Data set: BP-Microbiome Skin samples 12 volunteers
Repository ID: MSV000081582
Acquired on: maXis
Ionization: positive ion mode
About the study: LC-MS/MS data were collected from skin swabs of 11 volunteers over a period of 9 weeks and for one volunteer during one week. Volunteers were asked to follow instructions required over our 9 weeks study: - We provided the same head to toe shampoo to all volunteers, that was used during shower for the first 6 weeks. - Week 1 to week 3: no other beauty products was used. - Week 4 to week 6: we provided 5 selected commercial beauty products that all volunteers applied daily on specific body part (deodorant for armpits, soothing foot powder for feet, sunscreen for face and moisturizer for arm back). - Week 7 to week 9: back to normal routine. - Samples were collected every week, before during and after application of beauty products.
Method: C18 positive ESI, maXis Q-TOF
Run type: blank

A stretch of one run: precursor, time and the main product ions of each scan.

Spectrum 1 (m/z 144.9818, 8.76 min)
peak mass Abundance
1 103.8524 104
2 103.9578 333
3 121.9682 947
4 122.0211 146
5 123.9686 286
6 131.9591 291
7 144.9811 999

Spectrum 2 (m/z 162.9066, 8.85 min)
peak mass Abundance
1 87.9827 792
2 114.9843 930
3 116.9731 947
4 119.0116 878
5 144.9829 103
6 162.9073 999

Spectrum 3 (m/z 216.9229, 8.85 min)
peak mass Abundance
1 80.9481 693
2 90.9763 580
3 117.0183 999
4 133.9256 532
5 138.9081 580

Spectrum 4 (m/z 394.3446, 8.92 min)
peak mass Abundance
1 82.9441 110
2 90.9726 657
3 120.9890 342
4 148.1792 410
5 164.9101 219
6 171.0081 233
7 172.7856 253
8 174.9982 370
9 182.9012 308
10 226.9498 308
11 228.9037 164
12 248.8898 315
13 262.7677 329
14 270.8399 301
15 322.2471 664
16 323.2332 116
17 323.2618 370
18 333.2636 363
19 334.2115 561
20 335.8708 431
21 349.2260 103
22 349.3078 185
23 376.8064 226
24 377.7910 294
25 379.3150 178
26 388.8169 301
27 392.3253 130
28 394.3412 999

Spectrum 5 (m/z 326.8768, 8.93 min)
peak mass Abundance
1 90.9771 999
2 158.9656 441
3 160.8483 252
4 160.9164 396
5 178.9278 432
6 190.0211 405
7 197.8135 54
8 205.1299 288
9 216.9022 360
10 226.2616 333
11 261.9087 495
12 275.2119 540
13 279.9017 315
14 281.1068 234
15 281.9073 423
16 282.8192 567
17 284.1748 423
18 325.2009 414
19 325.2773 414

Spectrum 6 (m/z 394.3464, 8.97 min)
peak mass Abundance
1 90.9736 395
2 108.9996 358
3 158.9730 336
4 179.0848 447
5 195.1219 507
6 222.9131 432
7 226.9540 440
8 236.1607 142
9 237.1516 171
10 250.1523 283
11 251.1752 298
12 252.1749 119
13 282.2446 320
14 322.2505 418
15 322.2869 365
16 350.2411 239
17 363.1864 365
18 367.2019 395
19 377.3276 358
20 392.3490 358
21 394.3452 999

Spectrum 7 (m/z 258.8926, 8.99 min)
peak mass Abundance
1 90.9774 946
2 109.0950 543
3 182.0846 368
4 235.8919 999
5 236.8942 456
6 254.8968 806
7 257.1297 736

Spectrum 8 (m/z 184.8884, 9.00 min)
peak mass Abundance
1 98.9601 369
2 116.9691 360
3 117.9793 351
4 120.0570 450
5 132.9565 432
6 132.9748 603
7 133.9716 306
8 143.9697 396
9 148.9593 522
10 161.9638 999
11 163.9617 495
12 170.8988 54
13 179.9779 603
14 180.2331 162
15 184.8905 594

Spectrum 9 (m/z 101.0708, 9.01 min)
peak mass Abundance
1 101.0015 867
2 101.0722 999

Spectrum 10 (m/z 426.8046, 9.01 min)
peak mass Abundance
1 82.9422 362
2 90.9750 999
3 91.0123 112
4 182.8768 508
5 184.8891 362
6 229.8488 258
7 242.8456 388
8 244.8571 405
9 258.9083 482
10 273.1510 319
11 289.0917 456
12 310.8376 301
13 321.0920 327
14 404.8462 353
15 407.3620 612
16 425.2649 181

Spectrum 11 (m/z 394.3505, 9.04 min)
peak mass Abundance
1 90.9839 623
2 96.9220 554
3 156.9541 515
4 158.9579 505
5 158.9829 356
6 168.0393 515
7 169.0432 158
8 171.0289 475
9 173.1203 406
10 179.0874 505
11 184.8934 198
12 191.0034 524
13 226.9534 999
14 227.9512 791
15 233.9175 227
16 235.1353 247
17 248.8459 524
18 251.1561 465
19 322.2617 712
20 323.2689 227
21 346.7882 465
22 348.2125 475
23 350.8215 317
24 373.7947 406
25 377.3081 336

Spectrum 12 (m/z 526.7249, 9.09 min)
peak mass Abundance
1 98.9600 504
2 162.9069 521
3 175.0952 318
4 177.1081 407
5 181.0024 371
6 184.8877 380
7 190.0154 424
8 190.9031 999
9 191.0664 575
10 194.8689 292
11 202.9006 371
12 221.1324 398
13 226.9465 416
14 252.8726 283
15 263.1252 442
16 293.1006 327
17 336.8146 318
18 346.7816 292
19 352.8122 424
20 355.8208 310
21 360.7954 292
22 405.7585 451
23 410.7916 310
24 440.3346 336
25 444.7004 362
26 480.7425 283
27 501.8297 310
28 524.3694 336

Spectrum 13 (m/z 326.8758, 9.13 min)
peak mass Abundance
1 82.1024 35
2 90.9760 372
3 92.9781 383
4 147.0124 244
5 158.9592 999
6 162.9068 331
7 190.0428 221
8 261.8947 447
9 262.8962 296
10 301.3498 35
11 304.9356 314
12 309.2414 105
13 325.2875 81
14 325.3162 261

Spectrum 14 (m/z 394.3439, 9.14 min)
peak mass Abundance
1 90.9781 323
2 167.0355 404
3 168.0468 360
4 185.8810 411
5 226.9561 639
6 228.8822 264
7 234.1574 389
8 234.2396 132
9 256.9510 367
10 322.2604 992
11 323.2470 375
12 329.8713 264
13 348.3604 330
14 392.3286 228
15 394.3458 999

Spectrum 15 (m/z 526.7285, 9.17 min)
peak mass Abundance
1 107.9622 297
2 133.0894 333
3 136.0690 297
4 168.8570 454
5 184.8885 297
6 190.9004 999
7 191.9082 327
8 192.9037 254
9 200.9853 345
10 226.9196 260
11 226.9491 303
12 229.8970 394
13 244.8322 309
14 283.1834 388
15 284.8418 242
16 296.8393 303
17 302.8391 394
18 344.2137 236
19 383.3168 279
20 393.8580 260
21 404.7502 285
22 479.3738 254
23 481.2745 297
24 485.3784 248
25 506.3736 357
26 509.4066 266
27 524.3844 230
28 524.4407 315

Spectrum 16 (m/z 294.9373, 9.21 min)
peak mass Abundance
1 104.9999 192
2 113.1327 363
3 158.9662 474
4 226.9578 999
5 277.1704 303
6 292.3249 44

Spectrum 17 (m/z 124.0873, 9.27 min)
peak mass Abundance
1 123.0915 166
2 123.9648 146
3 124.0364 261
4 124.0866 999
5 124.1206 131

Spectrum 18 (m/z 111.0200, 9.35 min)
peak mass Abundance
1 88.0032 999

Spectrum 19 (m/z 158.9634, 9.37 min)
peak mass Abundance
1 90.9749 999
2 115.9626 371
3 117.9599 214
4 118.9703 300
5 158.9652 350

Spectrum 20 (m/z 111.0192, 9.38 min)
peak mass Abundance
1 98.9601 763
2 100.0169 805
3 106.0149 610
4 109.0169 999
5 111.0220 666

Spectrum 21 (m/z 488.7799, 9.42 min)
peak mass Abundance
1 80.9465 578
2 82.9440 339
3 140.0067 422
4 184.8870 953
5 190.8742 724
6 205.9876 376
7 206.8645 458
8 216.9196 394
9 223.0939 275
10 226.9550 999
11 236.8789 339
12 242.8518 376
13 285.3084 358
14 295.0883 422
15 305.1545 385
16 327.7987 477
17 337.8139 559
18 351.2645 403
19 352.7900 358
20 352.9058 403
21 381.7810 247
22 389.8481 330
23 415.7788 312
24 441.3198 513
25 443.2388 321
26 445.2920 449
27 467.8457 467
28 471.7970 257

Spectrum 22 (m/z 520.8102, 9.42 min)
peak mass Abundance
1 89.0600 342
2 90.9763 230
3 158.9603 475
4 181.9505 307
5 184.8905 224
6 190.8996 999
7 191.8972 342
8 198.8744 217
9 216.9254 335
10 218.9180 307
11 221.0586 265
12 226.9586 265
13 256.9671 314
14 261.1523 293
15 281.1132 272
16 286.8315 314
17 290.8452 405
18 296.8667 280
19 297.8300 230
20 302.8219 314
21 327.8275 300
22 343.7713 251
23 350.8920 349
24 352.8087 468
25 355.1613 245
26 381.3318 503
27 427.2062 377
28 493.4264 342

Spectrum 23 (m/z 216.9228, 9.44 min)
peak mass Abundance
1 80.9474 999
2 82.9422 54
3 131.9202 94
4 173.9897 382
5 174.9560 241

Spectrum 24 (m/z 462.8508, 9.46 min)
peak mass Abundance
1 90.9745 999
2 158.9675 439
3 159.9646 376
4 183.2079 347
5 184.8907 369
6 215.9927 290
7 221.0944 460
8 226.9080 312
9 226.9558 567
10 296.8774 241
11 298.8605 262
12 311.9185 276
13 327.0473 326
14 328.8978 227
15 332.8066 298
16 349.2781 220
17 350.7982 418
18 376.1662 340
19 384.7899 404
20 395.8456 248

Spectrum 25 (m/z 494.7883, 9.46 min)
peak mass Abundance
1 133.0827 356
2 134.0914 280
3 158.9655 999
4 181.9507 229
5 184.8895 484
6 210.9130 312
7 212.8895 382
8 242.8459 356
9 244.8481 426
10 252.8699 89
11 268.9653 420
12 282.8160 286
13 284.8120 305
14 296.8671 299
15 301.2813 185
16 309.1406 363
17 310.8473 331
18 310.9398 235
19 311.8413 267
20 319.0119 210
21 320.8645 331
22 379.8263 267
23 380.8033 274
24 455.3282 458
25 475.4144 134
26 479.3887 165
27 492.2928 229

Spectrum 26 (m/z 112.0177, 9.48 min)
peak mass Abundance
1 97.0119 624
2 98.0080 500
3 106.0129 580
4 109.0203 598
5 110.0168 999

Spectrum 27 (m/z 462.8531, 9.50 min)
peak mass Abundance
1 120.9868 482
2 131.0699 456
3 149.0282 586
4 150.9311 319
5 158.9657 999
6 176.9707 293
7 184.9042 465
8 190.0101 431
9 216.9168 405
10 226.9497 646
11 226.9687 482
12 227.9482 396
13 228.9969 388
14 242.8426 491
15 242.9635 413
16 250.8915 431
17 256.8845 301
18 264.8600 284
19 276.8368 405
20 283.2071 405
21 294.9348 388
22 297.1033 646
23 297.1958 362
24 306.9528 388
25 335.7578 542
26 378.2393 327
27 445.1119 568
28 449.3749 336

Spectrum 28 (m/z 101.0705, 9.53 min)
peak mass Abundance
1 101.0708 999
2 101.0855 331

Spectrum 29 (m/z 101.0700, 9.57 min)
peak mass Abundance
1 101.0699 999

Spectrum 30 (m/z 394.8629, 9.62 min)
peak mass Abundance
1 90.9735 515
2 158.9628 772
3 161.9670 343
4 176.9733 355
5 184.8878 276
6 185.8893 423
7 189.0521 282
8 226.9516 999
9 227.9570 337
10 233.9022 257
11 251.1528 313
12 252.1759 355
13 280.1574 398
14 322.2509 368
15 323.2651 264
16 328.0363 116
17 347.3225 300
18 377.3233 282
19 378.3164 276
20 379.2953 233
21 391.8211 184
22 393.2784 227
23 393.3412 313

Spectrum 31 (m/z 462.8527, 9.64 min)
peak mass Abundance
1 83.0056 273
2 90.9765 285
3 113.1456 320
4 158.9600 796
5 200.9493 366
6 208.0585 314
7 224.9267 238
8 226.9507 999
9 238.8473 302
10 260.8568 186
11 265.9901 337
12 284.8163 349
13 291.8734 285
14 291.9923 325
15 296.8496 221
16 328.8289 226
17 330.2652 256
18 337.0994 273
19 352.7564 279
20 352.8012 197
21 373.8252 354
22 388.1504 418
23 394.8608 209
24 421.3711 267
25 447.3919 209
26 460.2659 250
27 460.3256 244
28 461.3370 238

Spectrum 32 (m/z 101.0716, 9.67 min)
peak mass Abundance
1 101.0727 999

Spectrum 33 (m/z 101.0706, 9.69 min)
peak mass Abundance
1 101.0705 999
2 101.1095 557

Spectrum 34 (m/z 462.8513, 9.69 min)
peak mass Abundance
1 120.9846 185
2 140.0704 252
3 158.9650 932
4 195.1302 211
5 198.8663 252
6 226.9530 999
7 252.8748 273
8 268.8577 185
9 268.9686 51
10 270.9807 175
11 284.8120 237
12 294.7814 232
13 294.9350 175
14 296.8534 160
15 301.8130 293
16 309.3818 67
17 315.3264 252
18 316.8391 77
19 317.9370 180
20 350.7956 118
21 354.1471 211
22 376.1739 175
23 417.9792 242
24 423.2631 160
25 424.7081 93
26 446.8292 175
27 457.0946 185

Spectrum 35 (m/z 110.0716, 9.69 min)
peak mass Abundance
1 90.5068 473
2 97.1374 535
3 110.0676 999

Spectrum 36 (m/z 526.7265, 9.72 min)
peak mass Abundance
1 80.9467 311
2 82.9478 540
3 90.9708 483
4 139.1404 524
5 147.0177 704
6 175.0405 532
7 190.9004 999
8 220.9262 410
9 283.1674 352
10 287.9106 549
11 302.9540 483
12 316.8890 377
13 320.8590 500
14 321.8556 360
15 326.8033 344
16 342.7666 377
17 352.8177 360
18 355.8068 319
19 361.7826 467
20 381.3159 450
21 391.0943 532
22 410.7766 606
23 456.8401 360
24 480.4039 344
25 480.7432 336
26 487.3920 311
27 507.5028 508
28 524.4586 516

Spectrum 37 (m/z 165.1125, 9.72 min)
peak mass Abundance
1 164.1199 999
2 165.1095 808

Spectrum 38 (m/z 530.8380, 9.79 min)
peak mass Abundance
1 82.9459 468
2 90.9802 500
3 133.0873 398
4 135.0068 663
5 151.0167 398
6 158.9612 484
7 164.9229 367
8 171.1433 554
9 184.8934 382
10 185.8813 406
11 192.9066 273
12 196.8724 476
13 200.9433 398
14 226.9502 999
15 240.9073 414
16 283.2674 367
17 291.2220 406
18 296.8601 406
19 304.9812 211
20 315.9620 398
21 366.7943 343
22 397.0329 273
23 397.8453 187
24 429.2594 539
25 437.8816 312
26 449.7796 554
27 483.1959 460
28 486.6894 359

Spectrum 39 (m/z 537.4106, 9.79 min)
peak mass Abundance
1 90.9745 230
2 184.8880 155
3 189.0031 181
4 207.0963 159
5 221.9968 177
6 226.9529 252
7 242.9666 256
8 243.9437 239
9 246.9460 327
10 255.9232 155
11 284.8018 146
12 285.8114 186
13 295.8951 195
14 304.8285 155
15 327.8386 155
16 336.9282 146
17 352.8613 310
18 366.8362 203
19 370.7722 190
20 394.2531 181
21 404.9106 141
22 412.7890 164
23 446.7282 177
24 467.0209 234
25 469.3782 283
26 535.3260 225
27 535.4456 186
28 537.4165 999

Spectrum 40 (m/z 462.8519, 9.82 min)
peak mass Abundance
1 85.1090 248
2 90.9822 291
3 104.0106 391
4 133.0049 206
5 142.1676 312
6 158.9645 539
7 200.9718 174
8 206.8964 344
9 207.9156 322
10 226.9530 999
11 247.9784 206
12 280.8439 248
13 284.8224 148
14 286.8289 259
15 294.9490 328
16 309.8964 238
17 312.8289 238
18 326.8895 238
19 328.9451 190
20 332.8070 206
21 348.7734 333
22 352.8095 227
23 378.8240 243
24 396.8908 211
25 418.8214 227
26 419.9206 233
27 444.1779 222
28 460.3224 174

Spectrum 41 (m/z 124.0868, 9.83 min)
peak mass Abundance
1 105.9599 114
2 124.0863 999

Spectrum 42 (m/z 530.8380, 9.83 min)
peak mass Abundance
1 147.0176 188
2 158.9681 538
3 184.8854 260
4 185.8950 179
5 190.0158 141
6 197.9255 154
7 216.9258 162
8 223.9056 188
9 226.9499 999
10 228.9460 175
11 250.8634 192
12 283.1071 128
13 294.9339 337
14 296.8638 209
15 297.8682 201
16 298.8503 141
17 325.9842 213
18 327.8821 179
19 337.8669 222
20 345.7688 145
21 347.7790 218
22 352.8093 235
23 362.9296 286
24 367.1069 51
25 416.8260 175
26 445.7333 154
27 479.7546 128
28 520.5049 196

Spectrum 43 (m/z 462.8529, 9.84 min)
peak mass Abundance
1 85.1016 335
2 90.9793 426
3 108.9271 342
4 113.1373 314
5 131.0222 203
6 158.9619 880
7 181.9562 272
8 183.2025 230
9 184.8908 189
10 186.8884 196
11 190.0213 224
12 226.9543 999
13 252.8732 245
14 265.1903 300
15 268.8155 251
16 273.9438 280
17 294.9556 265
18 295.0990 391
19 296.8604 545
20 302.8051 259
21 307.8976 230
22 312.9518 280
23 331.0574 391
24 346.7898 447
25 385.8281 419
26 417.8169 447
27 425.3435 538
28 434.7095 356

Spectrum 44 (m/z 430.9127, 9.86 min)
peak mass Abundance
1 90.9762 295
2 125.0368 269
3 158.9653 223
4 184.8987 321
5 195.0883 78
6 210.7539 114
7 226.9509 999
8 227.9540 264
9 230.2046 248
10 230.2528 171
11 247.9840 310
12 252.8853 321
13 258.0230 290
14 261.1008 248
15 272.9604 285
16 294.9312 248
17 297.0140 181
18 303.8328 238
19 346.7855 72
20 362.9283 280
21 384.7543 135
22 429.2507 248
23 429.2999 290

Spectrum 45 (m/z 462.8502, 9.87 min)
peak mass Abundance
1 80.9501 229
2 82.9930 270
3 99.1183 343
4 120.9954 239
5 127.1553 364
6 128.1503 193
7 132.9862 229
8 141.1664 213
9 158.9625 671
10 176.9732 317
11 183.2101 255
12 200.9487 286
13 226.9539 999
14 227.9600 333
15 252.8758 245
16 256.9575 172
17 259.1226 239
18 266.9214 333
19 294.9277 286
20 326.8779 250
21 332.8206 297
22 352.7862 250
23 359.9841 151
24 393.0496 208
25 395.0306 182
26 421.3424 229
27 443.1634 203
28 460.3170 151

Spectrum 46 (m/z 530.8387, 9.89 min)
peak mass Abundance
1 140.0632 347
2 158.9597 347
3 161.0726 256
4 184.8878 246
5 200.9600 283
6 206.8871 347
7 226.9495 999
8 228.9605 230
9 243.9403 240
10 244.2043 219
11 255.0237 192
12 300.8152 240
13 310.8026 278
14 325.2482 272
15 330.9013 192
16 336.9291 342
17 362.7466 128
18 362.9330 272
19 414.7497 224
20 449.0584 262
21 464.7505 289
22 470.7568 246
23 482.7497 123
24 484.6866 171
25 494.8492 331
26 507.7344 208
27 511.3647 214
28 522.6741 192

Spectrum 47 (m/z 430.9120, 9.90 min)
peak mass Abundance
1 80.9430 122
2 82.9875 165
3 87.9771 119
4 90.9767 269
5 148.9326 151
6 150.9335 182
7 158.9619 249
8 226.9497 999
9 227.9601 113
10 228.9607 119
11 243.8411 87
12 259.1612 127
13 264.9634 136
14 269.8102 142
15 275.0634 96
16 278.1381 55
17 294.9421 148
18 296.8669 165
19 300.1331 148
20 315.9831 136
21 362.9192 180
22 363.9139 98
23 363.9404 98
24 385.8589 130
25 413.7547 116
26 429.2468 136
27 429.3086 159
28 429.3663 116

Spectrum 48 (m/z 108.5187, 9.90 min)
peak mass Abundance
1 79.2422 999
2 104.9003 133

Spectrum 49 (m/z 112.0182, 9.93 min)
peak mass Abundance
1 83.0617 312
2 110.0751 999

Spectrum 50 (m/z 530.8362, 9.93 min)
peak mass Abundance
1 90.9772 353
2 120.9866 255
3 158.9594 346
4 190.9208 268
5 201.1122 72
6 211.9533 261
7 223.8457 229
8 226.9519 999
9 227.0215 124
10 256.9639 398
11 282.9359 261
12 292.8591 359
13 294.9345 307
14 296.8495 392
15 298.1387 333
16 325.8651 274
17 364.8130 268
18 365.8199 424
19 406.7523 385
20 442.1093 353
21 460.7521 124
22 461.1960 294
23 513.3671 248
24 527.9610 529

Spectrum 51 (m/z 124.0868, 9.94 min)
peak mass Abundance
1 118.8792 32
2 124.0879 999
